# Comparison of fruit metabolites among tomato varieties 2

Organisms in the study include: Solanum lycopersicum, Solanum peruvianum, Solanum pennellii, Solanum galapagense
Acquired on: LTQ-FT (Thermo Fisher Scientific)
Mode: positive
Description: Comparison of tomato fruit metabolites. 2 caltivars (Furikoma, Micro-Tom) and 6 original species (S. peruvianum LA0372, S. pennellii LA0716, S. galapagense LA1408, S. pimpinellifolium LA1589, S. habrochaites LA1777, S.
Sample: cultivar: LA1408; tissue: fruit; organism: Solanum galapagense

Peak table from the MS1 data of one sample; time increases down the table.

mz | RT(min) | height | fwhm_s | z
231.993 | 8.54 | 5.4e3 | 35 | -
339.092 | 8.57 | 8.5e3 | 51 | -
210.061 | 8.59 | 8.5e4 | 10 | -
385.061 | 8.59 | 4.6e4 | 39 | 1
402.088 | 8.59 | 4.3e4 | 28 | -
601.046 | 8.59 | 2.1e4 | 74 | -
256.043 | 8.62 | 9.4e3 | 26 | -
823.034 | 8.62 | 8.4e3 | 44 | -
230.990 | 8.65 | 9.0e4 | 12 | -
193.034 | 8.65 | 5.1e4 | 14 | -
409.019 | 8.65 | 4.5e4 | 86 | -
195.088 | 8.65 | 1.8e4 | 53 | -
407.043 | 8.65 | 1.7e4 | 49 | -
308.021 | 8.65 | 1.3e4 | 66 | -
1153.168 | 8.65 | 7.7e3 | 28 | -
215.016 | 8.65 | 6.0e3 | 12 | -
308.092 | 8.68 | 2.9e4 | 12 | -
500.048 | 8.68 | 2.7e4 | 64 | -
404.035 | 8.68 | 2.6e4 | 38 | 2
177.039 | 8.68 | 2.1e4 | 16 | -
692.074 | 8.68 | 1.2e4 | 9 | -
376.042 | 8.71 | 2.0e4 | 24 | -
801.307 | 8.71 | 1.9e4 | 78 | -
253.092 | 8.71 | 5.7e3 | 9 | -
438.980 | 8.74 | 3.2e4 | 46 | 1
1103.700 | 8.74 | 1.4e4 | 153 | -
500.117 | 8.74 | 8.0e3 | 21 | -
218.066 | 8.77 | 3.3e4 | 11 | -
492.051 | 8.77 | 6.9e3 | 12 | -
378.046 | 8.77 | 6.5e3 | 46 | -
369.066 | 8.80 | 1.4e4 | 25 | -
403.091 | 8.80 | 6.2e3 | 33 | -
1101.730 | 8.80 | 5.1e3 | 22 | -
218.066 | 8.83 | 3.9e4 | 21 | -
177.039 | 8.83 | 2.1e4 | 12 | -
599.057 | 8.83 | 1.1e4 | 60 | -
561.093 | 8.86 | 6.9e3 | 16 | -
541.280 | 8.86 | 6.2e3 | 24 | -
810.880 | 8.86 | 6.0e3 | 19 | -
207.159 | 8.89 | 1.4e4 | 19 | -
